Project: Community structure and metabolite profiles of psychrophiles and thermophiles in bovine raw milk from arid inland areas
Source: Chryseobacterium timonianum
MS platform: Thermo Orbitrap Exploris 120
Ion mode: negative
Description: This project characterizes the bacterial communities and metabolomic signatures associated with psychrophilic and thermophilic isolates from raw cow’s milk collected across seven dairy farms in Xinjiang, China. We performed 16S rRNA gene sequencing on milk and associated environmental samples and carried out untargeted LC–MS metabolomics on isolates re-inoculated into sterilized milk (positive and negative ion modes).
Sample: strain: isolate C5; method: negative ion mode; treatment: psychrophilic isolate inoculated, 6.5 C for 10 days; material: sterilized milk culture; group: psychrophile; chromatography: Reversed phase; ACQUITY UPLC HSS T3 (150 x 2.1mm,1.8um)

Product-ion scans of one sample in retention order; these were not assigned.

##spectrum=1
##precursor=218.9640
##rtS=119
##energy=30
[95.3611, 904]
[113.8611, 853]
[129.7994, 887]
[141.5815, 1000]

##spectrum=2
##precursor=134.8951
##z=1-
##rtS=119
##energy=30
[58.7978, 73]
[65.8353, 65]
[84.7583, 70]
[94.3979, 62]
[134.8952, 1000]

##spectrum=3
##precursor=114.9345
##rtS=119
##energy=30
[42.1549, 75]
[47.7177, 64]
[51.6846, 70]
[52.6562, 71]
[52.6598, 65]
[77.7939, 74]
[81.0385, 87]
[114.9347, 1000]

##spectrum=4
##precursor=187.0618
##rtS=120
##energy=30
[56.0287, 587]
[125.0612, 1000]
[125.0979, 868]
[187.0633, 913]

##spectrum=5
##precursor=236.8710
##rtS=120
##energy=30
[65.7352, 299]
[96.3817, 298]
[117.5999, 285]
[193.5466, 308]
[195.3073, 290]
[199.5908, 347]
[236.8713, 1000]

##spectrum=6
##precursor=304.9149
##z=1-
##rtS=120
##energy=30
[52.0166, 217]
[109.0386, 229]
[146.9622, 492]
[174.9575, 1000]
[214.1861, 269]

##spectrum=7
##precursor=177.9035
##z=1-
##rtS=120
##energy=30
[56.8987, 622]
[91.6382, 609]
[93.6816, 578]
[100.8247, 576]
[177.9050, 1000]

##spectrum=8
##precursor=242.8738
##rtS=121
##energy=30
[116.0341, 209]
[143.1319, 200]
[201.8530, 243]
[242.8739, 1000]

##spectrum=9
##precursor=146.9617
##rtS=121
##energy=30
[41.9054, 349]
[68.1958, 369]
[84.4296, 403]
[118.9663, 1000]

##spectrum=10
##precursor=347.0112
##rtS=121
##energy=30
[62.4869, 1000]
[91.9801, 898]
[102.7415, 810]
[125.2250, 899]
[129.4433, 796]
[149.0714, 909]
[209.6498, 811]

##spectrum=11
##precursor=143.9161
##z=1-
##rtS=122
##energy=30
[42.3607, 83]
[84.7581, 81]
[99.9262, 1000]
[143.9162, 280]

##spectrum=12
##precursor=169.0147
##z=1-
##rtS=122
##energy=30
[90.9285, 220]
[125.0247, 1000]
[169.0162, 993]

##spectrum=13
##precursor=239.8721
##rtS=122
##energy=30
[97.8699, 197]
[120.0029, 206]
[239.8718, 1000]

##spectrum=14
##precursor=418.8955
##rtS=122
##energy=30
[59.8536, 437]
[107.0223, 377]
[121.2437, 390]
[174.9571, 1000]
[261.7037, 385]

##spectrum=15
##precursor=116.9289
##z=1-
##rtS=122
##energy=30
[73.0298, 16]
[99.9261, 20]
[116.9290, 1000]

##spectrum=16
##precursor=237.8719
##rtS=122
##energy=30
[55.9799, 127]
[69.6404, 133]
[85.3100, 125]
[97.5928, 128]
[121.3155, 129]
[140.3728, 118]
[161.5007, 131]
[195.3173, 120]
[237.8712, 1000]

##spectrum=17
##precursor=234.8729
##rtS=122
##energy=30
[60.1788, 126]
[64.7815, 112]
[70.4468, 136]
[92.4849, 134]
[122.0853, 136]
[124.8592, 129]
[234.8734, 1000]

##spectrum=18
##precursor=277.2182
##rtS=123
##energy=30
[85.2149, 428]
[91.8193, 434]
[94.6306, 420]
[97.9824, 425]
[118.2912, 462]
[194.4056, 516]
[235.2579, 463]
[277.2179, 1000]

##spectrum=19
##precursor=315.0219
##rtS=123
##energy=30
[77.8591, 1000]
[126.1061, 890]

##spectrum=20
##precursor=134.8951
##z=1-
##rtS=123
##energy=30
[43.2824, 51]
[47.6634, 61]
[49.2002, 55]
[60.0105, 64]
[78.3795, 54]
[134.8951, 1000]

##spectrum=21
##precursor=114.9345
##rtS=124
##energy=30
[41.8989, 53]
[91.4929, 51]
[114.9345, 1000]

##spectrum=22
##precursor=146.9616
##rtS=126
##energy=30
[44.9984, 822]
[102.9340, 536]
[114.9067, 431]
[118.9666, 1000]

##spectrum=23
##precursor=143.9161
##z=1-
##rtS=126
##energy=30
[58.1263, 70]
[59.5182, 78]
[79.2785, 74]
[91.7078, 75]
[99.6236, 73]
[99.9262, 1000]
[143.9161, 267]

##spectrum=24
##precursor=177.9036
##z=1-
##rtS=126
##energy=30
[49.8620, 405]
[67.7665, 463]
[72.3591, 473]
[113.3872, 382]
[142.4590, 507]
[177.9029, 1000]

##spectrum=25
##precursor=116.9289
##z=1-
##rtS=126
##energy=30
[73.0298, 14]
[99.9261, 18]
[116.9290, 1000]

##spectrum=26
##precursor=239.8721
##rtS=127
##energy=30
[66.5444, 217]
[116.6967, 209]
[137.5611, 235]
[152.7151, 209]
[226.7940, 225]
[239.8717, 1000]

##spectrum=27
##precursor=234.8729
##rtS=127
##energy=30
[50.2759, 142]
[59.1688, 147]
[68.3593, 155]
[102.0872, 167]
[107.7934, 159]
[136.4839, 168]
[234.8730, 1000]

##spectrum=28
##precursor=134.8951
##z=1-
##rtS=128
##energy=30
[46.3096, 74]
[48.7643, 66]
[65.7378, 67]
[134.8952, 1000]

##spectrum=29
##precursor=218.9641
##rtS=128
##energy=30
[66.1428, 1000]
[104.3309, 937]
[105.6158, 885]

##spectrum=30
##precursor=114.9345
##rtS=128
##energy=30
[77.2277, 81]
[82.0803, 80]
[86.5879, 84]
[114.9344, 1000]

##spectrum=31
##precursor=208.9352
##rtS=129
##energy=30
[49.3716, 1000]
[53.8996, 928]
[54.0427, 979]
[71.6507, 856]
[100.3981, 902]
[101.8336, 858]

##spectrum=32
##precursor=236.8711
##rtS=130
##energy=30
[53.2318, 197]
[56.3501, 220]
[117.9432, 210]
[236.8703, 1000]

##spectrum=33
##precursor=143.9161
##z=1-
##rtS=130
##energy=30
[40.4232, 67]
[50.1696, 64]
[80.9399, 67]
[99.9262, 1000]
[143.9160, 192]

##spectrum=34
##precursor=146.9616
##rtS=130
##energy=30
[44.9983, 753]
[118.9670, 1000]

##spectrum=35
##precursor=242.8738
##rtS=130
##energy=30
[242.8735, 1000]

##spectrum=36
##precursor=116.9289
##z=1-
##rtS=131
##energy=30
[73.0298, 16]
[99.9261, 20]
[116.9289, 1000]

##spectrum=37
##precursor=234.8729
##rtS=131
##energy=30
[60.9237, 139]
[218.7738, 135]
[220.9237, 156]
[234.8730, 1000]

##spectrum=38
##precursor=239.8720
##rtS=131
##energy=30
[92.2374, 213]
[93.9044, 180]
[239.8727, 1000]

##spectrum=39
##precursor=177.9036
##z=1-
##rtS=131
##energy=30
[41.5080, 328]
[82.2640, 362]
[127.6559, 438]
[149.8404, 375]
[177.9041, 1000]

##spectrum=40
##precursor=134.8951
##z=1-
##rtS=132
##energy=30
[96.9201, 58]
[118.9921, 70]
[134.8953, 1000]

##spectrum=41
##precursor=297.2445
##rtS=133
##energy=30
[175.5100, 286]
[297.2457, 1000]

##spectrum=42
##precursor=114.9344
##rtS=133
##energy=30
[41.9944, 68]
[78.2966, 65]
[102.9896, 87]
[114.9345, 1000]

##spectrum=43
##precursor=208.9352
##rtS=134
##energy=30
[71.6187, 868]
[74.3194, 822]
[97.9639, 1000]
[135.5242, 867]

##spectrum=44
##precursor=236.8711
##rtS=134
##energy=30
[56.0492, 201]
[88.0119, 188]
[117.8608, 255]
[224.1149, 239]
[236.8711, 1000]

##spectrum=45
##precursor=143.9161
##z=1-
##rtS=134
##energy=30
[99.9261, 1000]
[104.0685, 79]
[143.9166, 273]

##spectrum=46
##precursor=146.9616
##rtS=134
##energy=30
[44.9985, 1000]
[102.9336, 710]
[117.1496, 442]
[118.9671, 784]
[145.0601, 469]

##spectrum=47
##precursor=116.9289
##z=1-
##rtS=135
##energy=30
[73.0298, 16]
[99.9261, 20]
[116.9289, 1000]

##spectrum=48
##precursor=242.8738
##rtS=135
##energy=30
[53.8711, 208]
[55.4258, 208]
[70.9021, 218]
[80.6467, 184]
[94.5766, 200]
[143.4507, 202]
[166.5170, 184]
[203.0659, 190]
[242.8738, 1000]

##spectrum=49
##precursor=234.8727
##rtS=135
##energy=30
[57.1939, 139]
[73.8165, 165]
[98.0841, 158]
[186.3362, 139]
[234.8734, 1000]

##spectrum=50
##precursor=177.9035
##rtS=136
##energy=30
[59.1406, 336]
[88.3348, 336]
[110.5667, 459]
[151.1617, 412]
[163.5670, 368]
[177.9045, 1000]

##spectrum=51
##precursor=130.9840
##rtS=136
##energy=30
[52.0604, 723]
[94.1242, 635]
[102.9893, 1000]
[113.0907, 726]

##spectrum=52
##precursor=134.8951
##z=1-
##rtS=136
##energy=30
[42.9017, 57]
[53.0820, 55]
[134.8950, 1000]

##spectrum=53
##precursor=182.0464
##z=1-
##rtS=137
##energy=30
[53.5612, 444]
[89.7023, 443]
[94.4454, 505]
[97.8373, 375]
[109.0989, 453]
[137.2742, 427]
[138.0565, 1000]
[182.0485, 595]

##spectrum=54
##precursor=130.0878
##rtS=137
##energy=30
[61.4531, 96]
[130.0879, 1000]

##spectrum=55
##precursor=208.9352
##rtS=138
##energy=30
[47.6364, 937]
[55.0832, 926]
[64.0653, 869]
[68.5077, 1000]
[86.4510, 875]
[112.3722, 824]
[164.7420, 958]
[176.0378, 917]

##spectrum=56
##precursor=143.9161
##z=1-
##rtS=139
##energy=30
[59.0369, 80]
[67.0901, 81]
[94.0791, 90]
[99.9261, 1000]
[143.9164, 218]

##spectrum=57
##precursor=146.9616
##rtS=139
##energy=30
[44.9984, 624]
[57.0590, 358]
[82.0138, 352]
[118.9667, 1000]

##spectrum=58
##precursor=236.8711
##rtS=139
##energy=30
[82.5137, 279]
[90.9478, 237]
[236.8720, 1000]

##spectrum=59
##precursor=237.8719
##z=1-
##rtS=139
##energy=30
[56.3599, 176]
[61.3421, 165]
[86.3815, 169]
[172.3237, 170]
[203.7635, 190]
[237.8727, 1000]

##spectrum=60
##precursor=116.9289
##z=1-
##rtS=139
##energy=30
[73.0297, 16]
[99.9261, 23]
[116.9290, 1000]

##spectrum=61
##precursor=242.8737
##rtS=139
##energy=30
[53.3810, 256]
[53.9067, 277]
[57.3995, 286]
[72.3305, 267]
[86.4933, 309]
[122.3016, 279]
[190.4386, 276]
[224.2207, 332]
[242.8748, 1000]

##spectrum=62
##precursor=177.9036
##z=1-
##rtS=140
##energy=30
[54.2991, 475]
[54.7826, 487]
[61.7781, 470]
[62.8534, 496]
[101.4659, 547]
[106.7575, 565]
[109.8140, 476]
[177.9045, 1000]

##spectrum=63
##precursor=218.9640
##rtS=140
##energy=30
[89.0521, 874]
[112.4747, 1000]
[130.3464, 879]

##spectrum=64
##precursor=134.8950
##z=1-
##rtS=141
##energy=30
[68.9321, 69]
[104.8675, 77]
[134.8953, 1000]

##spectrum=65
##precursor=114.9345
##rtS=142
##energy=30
[55.2374, 98]
[70.1782, 80]
[73.5266, 81]
[114.9347, 1000]

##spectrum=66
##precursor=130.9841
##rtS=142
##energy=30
[57.0349, 478]
[102.9896, 1000]
[123.1515, 472]

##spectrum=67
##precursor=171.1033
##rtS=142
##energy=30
[42.6378, 500]
[44.3488, 471]
[92.8705, 496]
[167.6566, 509]
[171.1051, 1000]

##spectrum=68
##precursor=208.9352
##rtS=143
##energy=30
[93.8970, 1000]
[95.2227, 875]
[105.4488, 863]
[107.3351, 929]

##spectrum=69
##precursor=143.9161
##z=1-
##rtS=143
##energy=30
[95.0010, 63]
[99.9262, 1000]
[143.9165, 286]

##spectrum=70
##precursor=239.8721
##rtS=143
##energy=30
[51.1947, 169]
[55.8741, 160]
[66.4072, 149]
[75.6133, 157]
[90.6301, 164]
[93.1322, 171]
[107.2930, 149]
[112.6570, 151]
[232.3443, 172]
[239.8725, 1000]

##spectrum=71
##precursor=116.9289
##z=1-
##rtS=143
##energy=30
[73.0298, 15]
[99.9261, 24]
[116.9289, 1000]

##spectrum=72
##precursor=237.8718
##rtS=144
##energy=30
[60.0106, 152]
[125.9403, 182]
[237.8714, 1000]

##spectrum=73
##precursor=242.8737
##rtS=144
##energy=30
[59.6212, 260]
[75.2731, 214]
[173.9513, 251]
[236.8167, 242]
[242.8727, 1000]

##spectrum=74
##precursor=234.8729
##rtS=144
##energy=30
[53.3921, 134]
[54.9772, 167]
[56.1997, 122]
[57.4382, 131]
[67.2776, 146]
[70.6695, 144]
[71.5758, 135]
[74.1588, 151]
[81.7858, 167]
[234.8734, 1000]

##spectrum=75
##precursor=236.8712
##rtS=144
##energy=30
[58.9769, 236]
[59.4563, 192]
[113.2786, 268]
[169.5237, 219]
[236.8719, 1000]

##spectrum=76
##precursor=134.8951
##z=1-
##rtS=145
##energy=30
[66.9913, 71]
[68.0513, 67]
[134.8951, 1000]

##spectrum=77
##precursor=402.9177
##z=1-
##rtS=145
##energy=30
[75.0664, 804]
[89.4469, 832]
[264.8006, 874]
[348.2379, 1000]

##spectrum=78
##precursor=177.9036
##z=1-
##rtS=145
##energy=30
[58.9365, 412]
[60.0071, 284]
[102.2605, 288]
[102.2692, 327]
[177.9037, 1000]

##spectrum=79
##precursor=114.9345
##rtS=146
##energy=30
[53.6035, 73]
[106.6760, 89]
[111.3829, 74]
[114.9345, 1000]

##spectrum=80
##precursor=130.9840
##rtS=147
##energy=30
[53.0093, 474]
[65.0202, 464]
[102.9890, 1000]

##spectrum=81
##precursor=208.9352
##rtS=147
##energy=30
[48.7615, 861]
[52.3522, 997]
[59.0948, 957]
[93.9668, 853]
[96.8540, 1000]
[125.3340, 998]
[126.1266, 824]
[180.5389, 851]
[185.3698, 912]

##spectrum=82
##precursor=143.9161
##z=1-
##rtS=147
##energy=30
[99.9262, 1000]
[102.8613, 64]
[143.9164, 229]

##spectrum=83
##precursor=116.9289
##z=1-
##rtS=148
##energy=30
[73.0298, 16]
[99.9261, 20]
[116.9289, 1000]

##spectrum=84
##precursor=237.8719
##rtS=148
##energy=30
[55.7429, 264]
[102.1092, 248]
[106.5311, 226]
[237.8726, 1000]

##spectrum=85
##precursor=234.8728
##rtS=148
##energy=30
[59.9731, 178]
[72.0713, 180]
[157.0407, 198]
[234.8731, 1000]

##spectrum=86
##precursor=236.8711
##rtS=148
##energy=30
[55.7557, 245]
[70.1796, 230]
[118.8243, 310]
[236.8710, 1000]

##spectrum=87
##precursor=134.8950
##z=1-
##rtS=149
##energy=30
[69.3791, 72]
[73.3326, 58]
[106.9361, 61]
[115.7738, 58]
[134.8951, 1000]

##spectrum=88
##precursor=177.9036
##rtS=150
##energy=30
[41.9442, 311]
[53.4925, 370]
[55.3521, 354]
[87.2449, 333]
[111.6703, 387]
[148.9700, 396]
[177.9041, 1000]

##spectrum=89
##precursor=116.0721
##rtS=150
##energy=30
[99.9260, 365]
[116.0719, 1000]

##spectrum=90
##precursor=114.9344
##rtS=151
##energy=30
[53.9458, 86]
[59.0140, 104]
[67.8839, 100]
[102.9897, 120]
[114.9344, 1000]

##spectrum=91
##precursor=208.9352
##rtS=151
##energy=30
[62.0585, 1000]
[115.4511, 995]
[147.0307, 983]
